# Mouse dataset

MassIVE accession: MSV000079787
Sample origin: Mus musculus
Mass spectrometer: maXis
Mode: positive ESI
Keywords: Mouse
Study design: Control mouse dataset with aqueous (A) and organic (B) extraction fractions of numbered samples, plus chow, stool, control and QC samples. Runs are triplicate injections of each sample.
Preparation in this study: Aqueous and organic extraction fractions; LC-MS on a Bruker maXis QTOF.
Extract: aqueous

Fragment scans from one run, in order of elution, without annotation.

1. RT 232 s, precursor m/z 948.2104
peak_mz, Rel. Int. %
948.2140, 8
486.2188, 8
388.1527, 11
387.1490, 53
317.1148, 12
316.1128, 100
301.1478, 16
288.1183, 26
258.1085, 7
245.0759, 21
228.0680, 7
227.0655, 36
187.0708, 8
169.0975, 7

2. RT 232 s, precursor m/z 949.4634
peak_mz, Rel. Int. %
947.9595, 9
943.4221, 6
486.2190, 10
388.1528, 13
387.1491, 55
317.1142, 17
316.1130, 100
301.1497, 15
288.1183, 20
286.1042, 6
258.1053, 10
245.0753, 23
227.0645, 37
159.0774, 6

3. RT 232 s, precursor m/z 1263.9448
peak_mz, Rel. Int. %
1263.9292, 100
1260.1438, 40
1259.2539, 29
1229.7297, 30
1153.8811, 33
913.7371, 27
644.0047, 27
618.7054, 27
387.1460, 78
317.1139, 54
316.1143, 85
288.1144, 34
245.0760, 30
189.0460, 30

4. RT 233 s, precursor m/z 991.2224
peak_mz, Rel. Int. %
544.2081, 25
472.2113, 26
387.1508, 49
373.1667, 26
370.1274, 22
317.1220, 25
316.1118, 52
244.1253, 34
227.0661, 65
226.1183, 25
213.0887, 24
187.0687, 23
147.0758, 27
129.1005, 100

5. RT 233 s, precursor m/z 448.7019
peak_mz, Rel. Int. %
407.2043, 30
358.1433, 55
340.1300, 23
288.1347, 41
282.1460, 23
276.1701, 21
247.0713, 23
229.0960, 35
227.0996, 47
199.1077, 27
133.0594, 64
129.1015, 100
120.0802, 51
104.0542, 26

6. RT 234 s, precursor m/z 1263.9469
peak_mz, Rel. Int. %
1263.9417, 100
1257.9122, 24
1144.5370, 20
1014.8018, 23
967.9890, 20
879.4434, 20
725.5225, 21
486.2163, 19
478.2314, 20
387.1484, 36
318.1255, 19
316.1112, 45
159.0776, 27
138.0565, 23

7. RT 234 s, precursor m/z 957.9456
peak_mz, Rel. Int. %
905.3762, 18
870.0895, 18
793.8481, 21
767.3757, 19
638.2076, 18
387.1457, 27
316.1118, 100
288.1114, 24
258.1100, 20
245.0714, 41
243.1395, 19
227.0656, 48
187.1042, 19
187.0783, 22

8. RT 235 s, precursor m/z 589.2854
peak_mz, Rel. Int. %
569.2540, 32
549.2690, 19
530.1898, 34
502.1930, 19
350.1346, 23
348.1897, 20
346.2420, 31
244.1274, 70
226.1181, 76
213.0856, 50
207.1114, 32
185.0938, 30
129.1015, 100
120.0808, 29

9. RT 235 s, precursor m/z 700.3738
peak_mz, Rel. Int. %
643.3399, 69
634.8276, 39
611.8190, 35
584.2970, 46
515.2857, 36
326.1684, 33
233.1492, 54
219.0761, 50
187.1442, 37
187.0806, 32
173.0890, 57
172.1151, 41
132.1009, 48
129.1019, 100

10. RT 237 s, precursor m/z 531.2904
peak_mz, Rel. Int. %
531.2860, 36
447.2661, 62
430.2367, 37
412.2212, 40
409.2459, 38
302.1417, 40
286.1833, 35
245.0913, 61
217.1344, 54
185.0892, 35
173.1275, 44
173.0930, 36
129.1019, 60
104.0531, 100

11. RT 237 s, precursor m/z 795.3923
peak_mz, Rel. Int. %
638.3181, 22
566.2595, 20
535.2225, 25
454.1947, 21
387.1534, 22
354.1633, 22
344.1578, 56
316.1102, 29
227.0617, 28
226.1139, 24
185.0894, 33
136.0764, 23
130.1061, 26
129.1016, 100

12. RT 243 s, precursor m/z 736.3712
peak_mz, Rel. Int. %
644.0067, 38
630.3182, 62
466.2033, 38
357.1778, 50
286.1716, 54
228.1328, 72
226.1196, 44
215.1398, 32
212.1329, 34
200.1365, 75
136.0755, 35
129.0993, 100
120.0791, 35
110.0671, 38
